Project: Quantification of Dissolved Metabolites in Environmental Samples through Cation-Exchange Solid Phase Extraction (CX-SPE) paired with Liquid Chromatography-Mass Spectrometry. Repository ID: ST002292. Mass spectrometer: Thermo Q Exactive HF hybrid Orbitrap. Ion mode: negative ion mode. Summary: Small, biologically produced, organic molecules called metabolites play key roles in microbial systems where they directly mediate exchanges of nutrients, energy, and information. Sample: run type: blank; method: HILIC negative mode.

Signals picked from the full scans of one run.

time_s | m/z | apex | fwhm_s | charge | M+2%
18 | 150.067 | 3.4e5 | 18 | - | -
18 | 186.078 | 3.4e5 | 7 | - | -
19 | 96.976 | 3.2e5 | 14 | - | -
28 | 61.987 | 2.4e6 | 27 | - | -
29 | 65.013 | 1.4e6 | 13 | - | -
29 | 92.024 | 8.1e5 | 15 | - | -
30 | 86.024 | 5.0e5 | 105 | - | -
30 | 66.009 | 3.8e5 | 5 | - | -
35 | 61.001 | 3.2e5 | 6 | - | -
36 | 96.976 | 3.2e5 | 7 | - | -
56 | 114.935 | 3.8e5 | 82 | - | -
61 | 116.928 | 5.5e5 | 51 | - | -
64 | 96.976 | 3.8e5 | 16 | - | -
77 | 96.976 | 3.7e5 | 7 | - | -
82 | 239.067 | 3.5e6 | 8 | 1 | 1
83 | 238.072 | 9.6e5 | 8 | - | -
83 | 96.976 | 3.6e5 | 5 | - | -
85 | 222.077 | 2.1e6 | 7 | 1 | -
86 | 224.056 | 3.8e5 | 8 | 1 | -
86 | 253.145 | 3.3e5 | 9 | 1 | -
87 | 199.170 | 1.2e6 | 9 | 1 | -
88 | 210.041 | 5.4e5 | 6 | - | -
89 | 224.093 | 4.7e5 | 7 | - | -
89 | 281.151 | 4.0e5 | 8 | 1 | -
90 | 185.154 | 3.9e5 | 8 | 1 | -
91 | 255.103 | 1.3e6 | 7 | 1 | -
91 | 278.119 | 4.0e5 | 7 | 1 | -
92 | 171.138 | 5.3e6 | 7 | 1 | -
93 | 173.118 | 4.2e5 | 6 | - | -
93 | 210.023 | 4.2e5 | 6 | - | -
93 | 114.935 | 3.8e5 | 5 | - | -
93 | 213.149 | 3.5e5 | 7 | - | -
94 | 157.123 | 2.2e7 | 7 | 1 | -
94 | 253.087 | 1.8e6 | 7 | 1 | -
94 | 194.082 | 3.8e6 | 9 | 1 | -
94 | 298.055 | 2.5e6 | 7 | 1 | -
94 | 377.143 | 4.0e5 | 299 | - | -
94 | 212.877 | 3.8e5 | 11 | - | -
95 | 202.108 | 8.6e5 | 6 | - | -
95 | 66.009 | 7.0e5 | 11 | - | -
95 | 131.035 | 6.4e5 | 6 | - | -
95 | 90.009 | 5.6e5 | 6 | - | -
95 | 93.008 | 5.4e5 | 11 | - | -
95 | 210.060 | 5.4e5 | 9 | - | -
95 | 110.035 | 4.8e5 | 7 | - | -
95 | 96.976 | 4.7e5 | 19 | - | -
95 | 211.277 | 4.4e5 | 11 | - | -
95 | 269.082 | 4.2e5 | 7 | - | -
95 | 99.019 | 3.9e5 | 4 | - | -
95 | 116.024 | 3.2e5 | 13 | - | -
96 | 141.000 | 1.0e6 | 11 | - | -
96 | 135.944 | 4.9e5 | 428 | - | -
96 | 202.050 | 4.4e5 | 6 | - | -
97 | 212.075 | 4.5e8 | 11 | 1 | 4
97 | 227.038 | 4.3e6 | 6 | 1 | 6
97 | 61.987 | 3.2e6 | 48 | - | -
97 | 61.996 | 6.7e5 | 19 | - | -
97 | 182.009 | 6.2e5 | 7 | - | -
97 | 272.024 | 5.6e5 | 6 | - | -
97 | 148.112 | 3.9e5 | 11 | - | -
97 | 283.639 | 3.2e5 | 15 | - | -
98 | 143.107 | 2.2e7 | 6 | 1 | -
98 | 129.988 | 4.2e6 | 9 | 1 | -
98 | 177.092 | 5.9e5 | 6 | - | -
98 | 215.165 | 4.5e5 | 7 | - | -
99 | 61.995 | 7.1e6 | 56 | - | -
99 | 120.056 | 7.9e5 | 4 | - | -
99 | 61.001 | 7.8e5 | 17 | - | -
99 | 212.131 | 5.4e5 | 15 | - | -
99 | 114.935 | 4.6e5 | 13 | - | -
100 | 210.041 | 4.2e6 | 6 | 1 | -
100 | 183.004 | 8.7e5 | 6 | - | -
100 | 198.059 | 4.6e5 | 9 | - | -
100 | 227.002 | 3.4e5 | 6 | - | -
100 | 121.028 | 3.3e5 | 9 | - | -
101 | 62.996 | 5.3e6 | 1283 | - | -
101 | 213.023 | 2.7e6 | 6 | 1 | 7
101 | 230.013 | 4.7e5 | 6 | - | -
101 | 187.133 | 3.6e5 | 8 | - | -
102 | 165.040 | 7.8e5 | 6 | - | -
103 | 283.265 | 1.4e6 | 503 | - | -
103 | 244.029 | 5.4e5 | 6 | - | -
103 | 163.076 | 3.6e5 | 5 | - | -
104 | 228.070 | 5.8e5 | 10 | 1 | -
104 | 185.118 | 3.6e5 | 10 | - | -
105 | 241.018 | 8.8e5 | 6 | 1 | -
105 | 207.081 | 5.3e5 | 6 | 1 | -
105 | 242.176 | 4.5e5 | 9 | - | -
105 | 96.976 | 4.3e5 | 6 | - | -
106 | 106.040 | 1.6e7 | 6 | 1 | -
106 | 129.091 | 1.2e7 | 6 | 1 | -
106 | 91.029 | 1.8e6 | 6 | - | -
106 | 132.056 | 1.5e6 | 6 | - | -
106 | 120.056 | 9.1e5 | 7 | - | -
106 | 121.051 | 8.0e5 | 6 | - | -
106 | 130.040 | 7.6e5 | 6 | 1 | -
106 | 215.002 | 6.8e5 | 6 | - | -
106 | 136.051 | 6.8e5 | 6 | - | -
106 | 133.051 | 6.8e5 | 6 | - | -
106 | 148.051 | 6.3e5 | 6 | - | -
106 | 118.040 | 6.0e5 | 6 | - | -
106 | 131.035 | 5.8e5 | 6 | - | -
106 | 159.067 | 5.4e5 | 6 | - | -
106 | 171.067 | 5.3e5 | 14 | - | -
106 | 157.051 | 4.9e5 | 7 | - | -
106 | 147.067 | 4.7e5 | 6 | - | -
106 | 186.078 | 4.3e5 | 6 | - | -
106 | 122.035 | 4.1e5 | 6 | - | -
106 | 177.078 | 3.8e5 | 6 | - | -
106 | 144.056 | 3.6e5 | 6 | - | -
106 | 112.998 | 3.4e5 | 9 | - | -
107 | 83.024 | 2.3e6 | 9 | 1 | -
107 | 107.035 | 2.1e6 | 6 | - | -
107 | 109.040 | 1.9e6 | 6 | 1 | -
107 | 65.013 | 1.6e6 | 6 | - | -
107 | 82.040 | 1.2e6 | 10 | - | -
107 | 92.024 | 1.2e6 | 6 | - | -
107 | 145.051 | 9.7e5 | 6 | 1 | -
107 | 105.045 | 6.7e5 | 6 | - | -
107 | 163.062 | 6.6e5 | 6 | - | -
107 | 201.981 | 6.4e5 | 6 | - | -
107 | 68.013 | 6.3e5 | 6 | - | -
107 | 81.045 | 5.3e5 | 15 | - | -
107 | 150.067 | 5.0e5 | 6 | - | -
107 | 123.055 | 4.5e5 | 16 | - | -
107 | 82.029 | 4.4e5 | 15 | - | -
107 | 110.035 | 4.1e5 | 6 | - | -
107 | 134.035 | 4.1e5 | 6 | - | -
107 | 95.024 | 3.9e5 | 6 | - | -
107 | 124.051 | 3.7e5 | 6 | - | -
107 | 107.024 | 3.4e5 | 6 | - | -
108 | 171.102 | 1.0e6 | 18 | 1 | -
108 | 145.086 | 5.2e5 | 6 | - | -
108 | 114.935 | 3.5e5 | 5 | - | -
108 | 65.997 | 3.4e5 | 6 | - | -
109 | 173.118 | 2.4e6 | 6 | 1 | -
109 | 239.035 | 5.5e5 | 9 | 1 | -
110 | 181.991 | 1.8e7 | 6 | 1 | 4
112 | 132.988 | 5.6e5 | 9 | - | -
112 | 227.002 | 3.5e5 | 9 | - | -
113 | 149.060 | 1.4e6 | 6 | 1 | -
113 | 152.035 | 5.3e5 | 7 | - | -
114 | 183.012 | 4.9e5 | 6 | 1 | -
114 | 114.935 | 3.4e5 | 4 | - | -
115 | 112.985 | 9.6e5 | 5 | - | -
116 | 188.035 | 3.5e5 | 7 | - | -
117 | 230.013 | 4.3e6 | 6 | 1 | 4
117 | 184.991 | 5.8e5 | 6 | - | -
117 | 117.091 | 4.8e5 | 7 | - | -
117 | 200.986 | 3.3e5 | 8 | - | -
118 | 165.055 | 6.2e6 | 6 | - | -
118 | 166.014 | 7.8e5 | 9 | - | -
119 | 96.976 | 5.1e5 | 21 | - | -
119 | 61.996 | 4.7e5 | 9 | - | -
119 | 237.077 | 3.3e5 | 6 | - | -
120 | 199.007 | 1.3e8 | 6 | 1 | 4
120 | 115.075 | 6.9e7 | 6 | 1 | -
120 | 135.044 | 6.8e5 | 6 | - | -
120 | 410.095 | 3.7e5 | 6 | - | -
120 | 79.956 | 3.5e5 | 8 | - | -
120 | 183.102 | 3.2e5 | 7 | - | -
121 | 137.024 | 1.1e6 | 5 | - | -
121 | 93.033 | 7.8e5 | 7 | 1 | -
121 | 220.989 | 3.7e5 | 6 | - | -
121 | 155.988 | 3.5e5 | 6 | - | -
122 | 210.949 | 6.8e5 | 9 | - | -
122 | 61.001 | 4.1e5 | 6 | - | -
122 | 168.030 | 4.0e5 | 6 | - | -
123 | 159.102 | 2.8e6 | 6 | 1 | -
123 | 61.987 | 2.3e6 | 24 | - | -
123 | 215.002 | 1.2e6 | 6 | 1 | -
123 | 205.160 | 5.2e5 | 504 | - | -
123 | 180.033 | 4.0e5 | 5 | - | -
124 | 138.019 | 9.3e6 | 6 | 1 | -
124 | 193.017 | 3.3e5 | 5 | - | -
125 | 182.012 | 1.0e6 | 5 | - | -
126 | 186.113 | 4.1e5 | 7 | - | -
126 | 131.070 | 3.5e5 | 7 | - | -
126 | 217.018 | 3.2e5 | 6 | - | -
127 | 226.010 | 3.3e5 | 7 | - | -
128 | 196.007 | 4.4e5 | 5 | - | -
128 | 163.039 | 3.3e5 | 6 | - | -
129 | 184.991 | 6.4e7 | 7 | 1 | 4
129 | 157.086 | 3.8e5 | 14 | - | -
129 | 114.935 | 3.7e5 | 7 | - | -
129 | 185.990 | 3.3e5 | 7 | - | -
130 | 135.044 | 4.6e5 | 6 | - | -
130 | 61.996 | 3.3e5 | 26 | - | -
131 | 173.081 | 8.2e5 | 5 | 1 | -
131 | 213.023 | 4.9e5 | 5 | - | -
131 | 131.035 | 4.1e5 | 7 | - | -
131 | 151.039 | 3.5e5 | 6 | - | -
131 | 212.035 | 3.2e5 | 8 | - | -
131 | 167.997 | 3.4e5 | 5 | - | -
133 | 91.021 | 7.2e6 | 5 | - | -
133 | 74.990 | 7.6e5 | 5 | - | -
133 | 92.021 | 4.0e5 | 5 | - | -
134 | 167.087 | 8.8e5 | 4 | - | -
134 | 137.076 | 8.4e5 | 5 | - | -
134 | 136.070 | 5.3e5 | 5 | - | -
